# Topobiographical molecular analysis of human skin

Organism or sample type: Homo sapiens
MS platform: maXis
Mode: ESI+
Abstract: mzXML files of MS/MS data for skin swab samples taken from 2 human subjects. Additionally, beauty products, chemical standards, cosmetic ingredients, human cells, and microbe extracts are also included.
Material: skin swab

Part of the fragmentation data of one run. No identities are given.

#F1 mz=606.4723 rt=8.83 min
strong (>30%): 597.953 606.469
medium (5-30%): 115.111 173.153 598.452 598.960 599.454 600.434 600.929
weak (<5%): 117.091 231.191 241.200 289.133 299.247 463.359 516.218 600.022 604.364

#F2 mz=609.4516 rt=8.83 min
strong (>30%): 606.467 606.970 607.470 609.446
medium (5-30%): 173.153 214.151 231.197 233.180 269.717 270.220 298.740 327.765 423.361 597.954 598.456 598.955 600.435 600.936

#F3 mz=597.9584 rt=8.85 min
strong (>30%): 173.153 597.956
medium (5-30%): 115.113 118.094 141.113 214.151 231.194 233.180 269.719 272.194 289.235 292.255 296.194 298.740 299.245 301.216 356.781 406.326

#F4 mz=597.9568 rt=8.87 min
strong (>30%): 173.153 231.195 233.174 597.956
medium (5-30%): 115.112 141.114 175.134 214.152 232.196 241.200 243.171 269.719 270.224 270.714 272.196 299.241 301.215 327.760

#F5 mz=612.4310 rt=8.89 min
strong (>30%): 608.944 609.448 609.948
medium (5-30%): 173.152 231.194 600.432 600.935 601.436 610.449 612.427
weak (<5%): 185.137 214.156 232.196 243.177 272.197 301.222 301.712 487.320

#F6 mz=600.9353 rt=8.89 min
strong (>30%): 115.111 173.152 231.194 233.174 243.177 269.716 597.954 598.453 598.957
medium (5-30%): 117.089 175.130 272.198 289.238 299.243 330.233 359.263 429.277 600.936

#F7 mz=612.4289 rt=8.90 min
strong (>30%): 608.946 609.448 609.948
medium (5-30%): 173.153 243.173 301.219 600.432 600.932 601.433 610.450 612.424
weak (<5%): 115.112 185.134 214.155 231.196 272.195 301.718 359.257

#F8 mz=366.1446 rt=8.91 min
strong (>30%): 133.091 169.195 187.109 212.972 252.045 319.279 322.138 324.046

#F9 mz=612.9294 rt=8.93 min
strong (>30%): 609.449 609.946 611.423
medium (5-30%): 173.152 185.135 214.155 594.989 600.934 601.436 601.947 608.950 610.449 610.547 610.951 611.349 612.929
weak (<5%): 300.087 611.302

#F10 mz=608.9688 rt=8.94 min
strong (>30%): 597.955 606.468 606.970
medium (5-30%): 115.111 117.092 173.154 214.155 231.194 233.173 243.174 301.224 356.787 357.286 598.454 598.957 599.452 600.435 600.936

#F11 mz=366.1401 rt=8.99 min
strong (>30%): 366.137
medium (5-30%): 105.072 123.115 129.984 143.004 151.094 185.896 261.253 289.106 320.860 364.312

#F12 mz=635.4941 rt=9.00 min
strong (>30%): 173.154 635.489
medium (5-30%): 115.113 175.145 215.132 231.194 247.211 294.240 309.147 311.939 327.760 328.254 502.885 626.980 627.476 629.466 629.962 633.411
